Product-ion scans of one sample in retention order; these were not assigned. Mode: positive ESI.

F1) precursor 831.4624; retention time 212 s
Main peaks (20-100%): 831.4573 | Other peaks (0-20%): 87.0449, 89.0366, 89.0583, 137.0557, 138.0551, 177.1145, 281.1561, 372.1198, 376.8633, 381.1685, 430.4392, 437.0265, 440.0795, 482.4266, 502.8954, 503.3123, 525.2909, 579.9611, 591.4828, 602.0429, 615.7765, 622.0210, 662.6948, 686.6248, 701.3925, 720.1792, 731.8839, 755.5056, 820.4752, 820.9621, 828.4426, 828.8805, 828.9671, 829.1770, 829.4749

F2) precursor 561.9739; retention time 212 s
Main peaks (20-100%): 89.0580, 133.0856, 177.1127, 559.9677, 560.2951, 561.9711 | Other peaks (0-20%): 87.0423, 125.0662, 134.0888, 217.1079, 221.1342, 223.7808, 251.0771, 277.1000, 299.1421, 393.2122, 437.2245, 438.9184, 444.4621, 478.3040, 481.2657, 482.2690, 505.9875, 512.7532, 525.2891, 526.2900, 555.1858, 555.5837, 555.6686

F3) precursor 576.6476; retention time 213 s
Main peaks (20-100%): 89.0576, 133.0874, 574.6423, 574.9744, 576.6490 | Other peaks (0-20%): 87.0400, 133.0137, 175.0981, 177.1096, 199.0947, 251.0799, 277.0968, 283.1756, 327.1996, 349.1872, 393.2116, 438.2336, 467.9165, 481.2488, 481.2857, 502.8424, 503.3033, 525.2825, 543.5996, 560.9848, 569.3203, 569.9813, 570.3128

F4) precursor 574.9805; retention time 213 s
Main peaks (20-100%): 89.0583, 133.0854, 177.1107, 189.0430, 437.2394, 481.2656, 525.2850, 569.3010, 574.9727 | Other peaks (0-20%): 81.0372, 137.0610, 148.1090, 155.1013, 207.0513, 226.0899, 305.1516, 307.2003, 309.1659, 319.8336, 321.1242, 387.8567, 473.2347, 482.2715, 512.0508, 526.2858, 532.7506, 540.2905, 569.9786, 572.3253

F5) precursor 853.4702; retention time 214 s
Main peaks (20-100%): 853.4753 | Other peaks (0-20%): 89.0595, 133.0846, 155.0703, 239.1512, 270.1523, 317.0628, 327.1942, 343.1584, 347.2065, 371.2262, 393.2335, 413.9244, 514.8181, 525.3018, 547.0682, 570.2914, 601.2106, 617.3384, 622.5895, 663.9459, 680.2386, 715.4982, 758.2232, 758.5378, 768.6130, 808.7986, 842.4793, 842.9672, 843.4639, 849.4165, 850.4671, 850.9168, 850.9944, 851.4330, 851.4949

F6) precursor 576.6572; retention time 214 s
Main peaks (20-100%): 89.0589, 133.0860, 525.2884, 574.6408, 574.9741 | Other peaks (0-20%): 113.0566, 124.0803, 166.0953, 173.0776, 177.1102, 181.1021, 254.1448, 274.1145, 305.1522, 321.1225, 321.1676, 331.1759, 332.9804, 337.0759, 347.0370, 411.2313, 424.1880, 437.2425, 481.2622, 482.2210, 496.1695, 511.7969, 527.3062, 544.2336, 551.2783, 564.2062, 569.7488

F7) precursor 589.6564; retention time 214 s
Main peaks (20-100%): 343.1654 | Other peaks (0-20%): 89.0588, 99.0424, 125.0389, 133.0869, 164.0721, 177.1168, 180.1028, 189.0466, 211.1167, 243.1209, 277.0950, 283.1453, 285.1659, 295.1000, 343.1021, 344.1720, 345.1693, 375.1981, 437.2317, 460.9578, 462.2498, 465.2332, 466.2287, 467.2396, 467.9352, 481.2604, 525.2859, 528.7504, 531.0900, 546.9576, 550.3076, 569.3108, 583.9754, 584.6631

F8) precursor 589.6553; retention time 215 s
Main peaks (20-100%): 343.1646, 344.1665 | Other peaks (0-20%): 87.0435, 89.0582, 133.0858, 164.0699, 175.0919, 177.1113, 206.8991, 211.1249, 220.1358, 225.1348, 239.1447, 251.0894, 261.1292, 295.1340, 303.1391, 317.0266, 344.1247, 349.1855, 391.0720, 393.2195, 441.2657, 467.2344, 468.2413, 481.2694, 507.6633, 511.2673, 525.2688, 554.9761, 569.3148, 578.7983, 581.9861, 582.6715, 584.6621, 589.6523

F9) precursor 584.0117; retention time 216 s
Main peaks (20-100%): 89.0587, 133.0846, 177.1129 | Other peaks (0-20%): 87.0412, 90.0644, 91.0462, 124.0537, 134.0907, 155.0714, 175.0932, 177.0866, 178.1156, 201.1233, 210.1156, 221.1384, 239.1431, 243.1197, 245.1375, 283.1753, 293.1662, 327.2195, 331.6786, 349.1982, 349.9406, 350.1948, 366.9875, 367.1930, 371.2273, 415.2542, 437.2654, 438.2521, 481.0316, 547.3534, 570.3148, 572.1547, 579.1232

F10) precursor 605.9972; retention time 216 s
Main peaks (20-100%): 133.0864, 603.9899, 604.3203, 605.9966 | Other peaks (0-20%): 87.0423, 89.0584, 101.0217, 164.1069, 175.0937, 177.1116, 181.0423, 188.1029, 221.1408, 232.1327, 233.0707, 251.0747, 261.7980, 262.1368, 295.1131, 304.0581, 305.1730, 309.1201, 323.1039, 349.1801, 353.1743, 410.9064, 437.2368, 441.1812, 456.9774, 481.2383, 525.2869, 554.1584, 569.3151, 598.3254, 599.3394, 599.6924

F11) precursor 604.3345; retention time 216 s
Main peaks (20-100%): 87.0434, 89.0583, 134.0867, 138.9599, 155.0706, 177.1125, 301.1188, 347.1756, 349.1874, 349.7851, 371.2322, 390.8400, 393.2073, 415.9445, 437.2366, 481.2616, 482.2598, 483.1825, 511.2298, 525.2991, 533.2847, 555.2504, 567.6685, 575.1298, 598.6799, 599.0045, 599.7787 | Other peaks (0-20%): 139.0539, 229.1354, 231.1375, 429.5143, 580.1840

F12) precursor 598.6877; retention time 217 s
Main peaks (20-100%): 89.0601, 133.0858, 177.1138, 283.1768, 371.2320, 525.2943 | Other peaks (0-20%): 87.0402, 131.0713, 134.0938, 175.0995, 201.1104, 221.1405, 223.0581, 239.1473, 276.1584, 277.0919, 285.1618, 338.7154, 345.1656, 349.1921, 371.1890, 374.0154, 419.2189, 424.0826, 460.2869, 467.9268, 481.2601, 504.3127, 511.0844, 547.7941, 567.9900, 569.3067, 570.3356, 571.3354, 595.3530, 596.3574

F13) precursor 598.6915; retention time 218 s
Main peaks (20-100%): 89.0589, 133.0879, 177.1116 | Other peaks (0-20%): 111.0413, 117.0938, 131.0694, 137.0645, 146.0958, 196.0963, 221.1412, 233.0637, 283.1759, 316.1869, 329.1379, 345.1854, 349.1889, 371.2342, 399.8845, 400.2133, 402.3278, 407.1174, 414.8867, 455.2473, 459.2818, 460.2803, 471.2454, 481.2605, 504.3038, 529.0584, 551.3104, 569.3140, 589.0562, 595.3355, 596.1882, 596.3390, 596.9979

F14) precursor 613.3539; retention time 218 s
Main peaks (20-100%): 87.0440, 89.0584, 133.0844, 177.1139, 221.1390, 277.0957, 327.2003, 459.2405, 569.3190 | Other peaks (0-20%): 102.0700, 132.9931, 192.0673, 201.1109, 203.0214, 205.0180, 228.1270, 251.0853, 252.0785, 261.0893, 349.1730, 373.0006, 382.3115, 436.7087, 437.2426, 437.3595, 465.2752, 481.2629, 484.8766, 503.2446, 511.9911, 547.6130, 578.1066, 589.2976, 597.2980, 611.3214, 611.6737

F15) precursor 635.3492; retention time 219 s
Main peaks (20-100%): 89.0584, 133.0858, 240.0653, 633.2661, 633.3412, 633.6784, 635.3461 | Other peaks (0-20%): 90.0647, 131.0701, 177.1101, 210.1129, 217.1021, 217.1334, 251.0787, 335.8514, 365.0999, 380.2065, 409.2358, 437.2379, 469.9879, 520.2480, 525.2536, 569.3254, 571.1664, 592.2612, 597.2268, 600.5862, 618.6635, 625.3704, 631.6708, 632.5422, 633.5236

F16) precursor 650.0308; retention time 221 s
Main peaks (20-100%): 89.0577, 98.0595, 136.0625, 138.0467, 177.1114, 183.0334, 233.0743, 235.0351, 273.1107, 303.1303, 337.1047, 339.9227, 347.3762, 349.1762, 349.8711, 351.2031, 414.9503, 461.5497, 498.5194, 501.1619, 525.2916, 534.3754, 542.9580, 562.7318, 567.1714, 569.3205, 575.1147, 610.3652, 612.3060, 613.6631, 622.0140, 625.9568, 643.3729, 645.2587, 646.6574, 648.3496

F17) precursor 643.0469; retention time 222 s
Main peaks (20-100%): 89.0583, 115.0770, 133.0850, 137.0555, 157.0839, 177.1186, 211.0347, 219.0579, 221.1385, 276.0779, 281.0540, 288.9687, 290.1245, 305.1655, 327.1949, 331.1683, 334.1880, 354.9214, 365.2265, 372.2279, 395.9104, 403.0591, 437.2014, 448.1230, 509.5799, 523.1728, 523.9476, 551.2922, 602.0346, 633.0767, 633.9690, 640.0973, 640.6868, 640.8286, 641.0051, 641.5049

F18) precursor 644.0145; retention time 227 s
Main peaks (20-100%): 644.0092 | Other peaks (0-20%): 110.0688, 135.1142, 163.0775, 196.0607, 213.0615, 238.0615, 257.1058, 265.8683, 275.1534, 280.1488, 292.9294, 307.1525, 337.1118, 392.6857, 435.9365, 446.1603, 448.1993, 471.1156, 480.5177, 492.0308, 501.1398, 516.0460, 540.2681, 555.5064, 567.5588, 571.9705, 576.9502, 579.9959, 582.0257, 594.1768, 595.3138, 602.0098, 617.2699, 627.3730, 640.9490

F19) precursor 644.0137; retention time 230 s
Main peaks (20-100%): 644.0082 | Other peaks (0-20%): 132.9711, 141.0914, 147.0722, 193.9978, 194.0944, 197.0809, 247.0840, 309.1491, 315.8868, 334.1504, 337.1159, 415.1385, 439.1224, 441.0239, 479.9883, 483.4891, 493.5695, 494.3531, 523.5312, 527.9790, 537.4986, 540.0822, 549.0825, 550.9592, 551.1136, 565.1672, 566.2350, 585.6522, 600.3640, 602.5188, 606.3647, 617.9536, 638.5635, 641.8184, 642.0203

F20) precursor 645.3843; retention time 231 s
Main peaks (20-100%): 83.0260, 99.0466, 110.9388, 140.0358, 219.0037, 252.0666, 311.1265, 319.9843, 327.1704, 350.0882, 361.2348, 377.0263, 385.1802, 397.3069, 398.3194, 408.1170, 412.2895, 415.3184, 425.1767, 433.3301, 449.3202, 451.3451, 463.7910, 493.5202, 533.1187, 547.1335, 550.1465, 585.6947, 592.9068, 593.1653, 600.4995, 615.7579, 639.0756, 642.6880, 643.3320, 643.8521

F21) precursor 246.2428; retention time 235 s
Main peaks (20-100%): 246.2452 | Other peaks (0-20%): 88.0764, 99.9872, 103.0384, 107.0574, 117.9982, 123.0706, 124.0856, 185.0388, 185.0905, 186.9999, 189.0124, 228.1016, 228.2286, 230.0577, 244.1823

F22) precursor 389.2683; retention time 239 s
Main peaks (20-100%): 335.2342, 353.2465, 371.2642, 372.2580, 389.2725 | Other peaks (0-20%): 120.8905, 131.0023, 131.0850, 141.8950, 143.0850, 145.1031, 147.0423, 150.1350, 153.1317, 155.0811, 159.1184, 175.1073, 175.1224, 192.0430, 194.1109, 197.1295, 198.9415, 241.1760, 245.1561, 253.2045, 263.0837, 276.9766, 278.2214, 297.7124, 307.1548, 311.9271, 314.8745, 329.2195, 354.2487, 366.8203, 366.9532

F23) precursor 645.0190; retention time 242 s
Main peaks (20-100%): 159.1146, 173.1296, 184.0426, 195.0810, 200.9658, 214.9154, 224.2178, 264.1912, 276.9818, 296.9395, 335.0450, 347.6992, 376.9305, 379.9557, 383.1873, 417.3224, 433.3274, 438.9755, 445.1673, 466.2032, 495.2796, 497.0468, 499.1075, 531.2574, 532.7153, 542.2643, 546.1976, 548.1827, 554.1342, 570.3355, 571.0439, 582.2364, 593.1713, 593.6778, 629.2344, 645.0129

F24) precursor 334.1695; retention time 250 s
Main peaks (20-100%): 81.0680, 83.0833, 110.9394, 120.0800, 143.0454, 149.0421, 156.0739, 159.1190, 189.0500, 196.8632, 209.1394, 215.0802, 215.1801, 219.1266, 221.1511, 223.1363, 228.1268, 232.9984, 245.1491, 255.1665, 257.0933, 258.8953, 279.2542, 283.1503, 287.0998, 291.0683, 294.1109, 294.1576, 296.1463, 298.1678, 307.6654, 313.2030, 316.1644, 316.6612, 327.1731, 327.3946

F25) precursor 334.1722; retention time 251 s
Main peaks (20-100%): 81.0681, 93.0688, 124.0105, 139.1531, 149.0591, 158.9268, 159.1135, 163.1459, 169.0376, 190.9864, 191.9937, 193.0816, 195.1192, 199.1524, 208.1171, 219.1405, 220.1012, 225.0940, 227.1092, 246.1575, 255.1561, 257.0532, 261.7299, 263.0049, 264.1628, 285.0728, 296.9422, 299.0836, 307.1584, 314.1172, 319.1615, 322.2615, 324.1463, 324.2863, 325.1671, 327.1847

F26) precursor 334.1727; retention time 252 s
Main peaks (20-100%): 81.0726, 95.0835, 98.9758, 99.1190, 121.0992, 134.9939, 140.9872, 143.0824, 173.1267, 177.0148, 177.0726, 224.1369, 225.1672, 228.8470, 229.2058, 232.9849, 236.9810, 237.1460, 237.2120, 244.9797, 260.9164, 264.1751, 267.1416, 269.0961, 270.9161, 271.0417, 298.1497, 303.1745, 303.2322, 305.2213, 314.0320, 315.1901, 317.2024, 318.6584, 331.2182, 334.1698

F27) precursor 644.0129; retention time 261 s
Main peaks (20-100%): 644.0116 | Other peaks (0-20%): 128.0649, 143.0080, 143.0861, 175.0928, 204.9960, 213.9940, 228.9537, 250.8999, 257.0258, 267.0644, 295.1094, 307.0398, 315.1998, 343.3139, 352.0278, 361.0255, 386.1641, 406.2472, 411.6935, 440.6526, 469.0617, 481.0153, 526.7490, 531.7745, 562.6761, 569.0618, 569.7015, 570.1030, 578.7552, 591.0044, 618.9853, 619.0118, 620.1246, 641.0239, 641.9853

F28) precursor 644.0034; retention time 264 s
Main peaks (20-100%): 644.0078 | Other peaks (0-20%): 97.0277, 131.0072, 135.0029, 151.0404, 183.0962, 235.0154, 240.1163, 248.1315, 254.0140, 273.0704, 292.9329, 335.9911, 356.2567, 365.1324, 389.1461, 391.0842, 435.3389, 438.9404, 450.3428, 467.1267, 482.1906, 488.0377, 493.4362, 495.1438, 523.8371, 527.2610, 531.1036, 576.5237, 582.2909, 591.3357, 600.0599, 609.1509, 613.7867, 624.3966, 630.1323

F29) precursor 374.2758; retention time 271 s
Main peaks (20-100%): 355.2634, 356.2663 | Other peaks (0-20%): 119.0864, 131.0839, 133.1003, 145.1011, 147.1188, 159.1197, 161.1330, 171.1160, 173.1313, 185.1328, 189.1293, 195.1134, 197.1332, 199.1465, 211.1489, 213.1640, 214.1721, 225.1672, 226.1717, 227.1810, 239.1777, 245.1534, 246.1550, 247.1689, 249.1879, 254.2028, 255.2084, 261.1840, 273.1829, 319.2435, 337.2550, 338.2622, 357.2723, 374.2782

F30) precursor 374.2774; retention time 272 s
Main peaks (20-100%): 355.2634, 356.2667 | Other peaks (0-20%): 119.0856, 131.0857, 133.1002, 135.1159, 145.1006, 147.1168, 157.1018, 159.1171, 161.1326, 171.1169, 173.1329, 183.1157, 185.1329, 197.1330, 199.1491, 209.1327, 213.1643, 227.1439, 227.1804, 239.1804, 245.1534, 247.1695, 254.2025, 255.2089, 261.1836, 273.1848, 319.2419, 337.2547, 338.2558, 357.2695, 374.2770

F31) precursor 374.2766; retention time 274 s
Main peaks (20-100%): 355.2639, 356.2666 | Other peaks (0-20%): 119.0845, 133.1016, 145.1017, 147.1164, 157.1021, 159.1173, 161.1311, 171.1166, 185.1332, 197.1332, 199.1489, 213.1647, 227.1442, 227.1788, 239.1812, 240.1853, 245.1533, 254.2038, 255.2103, 273.1812, 319.2433, 337.2514, 357.2696, 374.2800

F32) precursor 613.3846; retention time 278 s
Main peaks (20-100%): 383.3320, 384.3327, 401.3390 | Other peaks (0-20%): 125.0966, 128.1181, 131.0323, 159.0362, 175.1486, 177.0588, 185.8149, 200.0617, 201.1641, 216.1902, 217.1858, 242.1983, 248.7455, 255.2051, 285.2651, 290.1036, 301.2516, 365.3148, 366.3262, 381.0786, 399.3295, 402.3438, 403.3378, 419.3525, 493.1855, 520.4628, 537.1182, 541.3569, 551.1347, 559.3655, 573.2697, 577.3738, 578.3781

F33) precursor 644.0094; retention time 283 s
Main peaks (20-100%): 644.0066 | Other peaks (0-20%): 122.9296, 123.0424, 181.1006, 206.9327, 213.0296, 265.0020, 274.2785, 289.0009, 290.0585, 299.0272, 316.9547, 336.1629, 355.1041, 366.9671, 407.9088, 409.1617, 416.1120, 418.0391, 451.2700, 455.5335, 471.3069, 491.0000, 503.0506, 506.2905, 508.7757, 528.9645, 559.9110, 573.2814, 583.0214, 605.1671, 609.9644, 611.0439, 622.0303, 642.2168, 642.2973

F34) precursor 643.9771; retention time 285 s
Main peaks (20-100%): 84.9597, 140.0177, 182.0291, 197.0780, 214.1208, 217.1856, 240.9257, 322.2717, 339.2694, 354.0199, 361.2863, 385.0043, 389.9614, 403.0398, 404.2016, 447.9443, 450.9181, 466.1644, 473.1274, 480.1023, 480.8012, 529.1241, 555.2680, 566.5273, 576.9996, 581.0284, 589.1232, 598.0270, 598.1394, 604.8414, 609.3334, 627.3461, 628.3503, 630.6414, 635.1574, 641.1733

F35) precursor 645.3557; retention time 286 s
Main peaks (20-100%): 166.0327, 271.0733, 609.3321, 627.3512, 628.3494, 629.3430, 645.3560 | Other peaks (0-20%): 152.8867, 167.0312, 177.1272, 182.0256, 183.1248, 208.0440, 253.1386, 270.9642, 278.0838, 298.9844, 306.9131, 339.2691, 355.0033, 357.2505, 357.9876, 369.1274, 424.1741, 430.1712, 459.4994, 471.3156, 522.6742, 555.0973, 555.2701, 573.2678, 581.1081, 606.2723, 611.3384, 620.2916, 637.9922

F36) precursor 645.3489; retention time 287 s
Main peaks (20-100%): 135.0318, 176.0617, 176.1574, 182.0212, 186.1306, 201.1280, 208.0442, 212.1626, 227.1085, 250.9089, 254.0467, 259.0261, 271.0733, 310.9023, 321.2619, 355.7185, 379.6931, 429.3350, 467.7125, 468.7927, 509.0686, 522.7080, 578.1133, 582.2203, 590.5523, 592.3559, 593.0121, 595.4850, 606.9508, 609.3475, 610.3473, 625.2407, 627.3425, 628.3752, 629.3493, 645.3511

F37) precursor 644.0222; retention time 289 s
Main peaks (20-100%): 134.1035, 183.0587, 195.1389, 203.1779, 207.0031, 208.0473, 225.0681, 271.0805, 286.0717, 318.9936, 343.1476, 370.3541, 393.9367, 397.9728, 398.8888, 435.9565, 437.9778, 459.8315, 461.0613, 467.0002, 484.5142, 486.9510, 515.9882, 545.3110, 554.0617, 556.3298, 583.4539, 594.4620, 595.8996, 606.5515, 607.5706, 619.0267, 622.0027, 627.1929, 627.3387, 640.9869

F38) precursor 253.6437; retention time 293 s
Main peaks (20-100%): 215.1221, 224.1265, 233.1298 | Other peaks (0-20%): 95.0833, 99.9853, 105.0677, 112.9870, 147.1207, 157.0703, 168.0770, 176.0636, 176.1188, 177.0867, 178.1076, 181.0829, 182.0973, 183.9040, 184.1872, 187.0202, 187.1085, 187.1973, 201.1331, 205.9957, 206.1112, 214.2572, 215.0818, 226.0653, 227.1097, 242.1235, 243.1350, 245.1494, 249.0331, 252.1205

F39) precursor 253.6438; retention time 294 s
Main peaks (20-100%): 215.1204, 224.1253, 233.1323 | Other peaks (0-20%): 85.0311, 112.9966, 123.0451, 132.0720, 157.1038, 159.0337, 159.0933, 159.1129, 160.1177, 163.0957, 166.0733, 168.0898, 172.1003, 177.0414, 178.1006, 181.0845, 183.0374, 185.1250, 187.0981, 187.1474, 191.1096, 196.1102, 197.1412, 204.1069, 205.1225, 206.1164, 210.1288, 218.8621, 221.0900, 239.2530, 242.0905, 242.1358, 245.1324

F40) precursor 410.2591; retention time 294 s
Main peaks (20-100%): 355.2640, 373.2748, 392.2390, 392.7538, 401.2524, 401.7529, 410.2583 | Other peaks (0-20%): 75.1078, 105.0613, 119.0837, 147.1212, 153.1207, 159.1160, 177.0375, 187.1261, 189.1692, 199.1487, 241.1632, 243.1023, 251.0229, 269.1134, 273.7414, 295.2080, 299.2133, 319.2525, 336.1868, 337.2577, 353.2156, 356.2664, 371.1868, 374.2824, 375.2855, 391.2415, 391.2859, 393.2552, 402.2551

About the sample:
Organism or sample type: Homo sapiens
Mass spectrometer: impact
Extract: ethanol-water (9:1)
Time: day 12
Method: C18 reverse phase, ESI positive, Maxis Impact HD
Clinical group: healthy
Material: feces
Study: Malawi Legume Study
MassIVE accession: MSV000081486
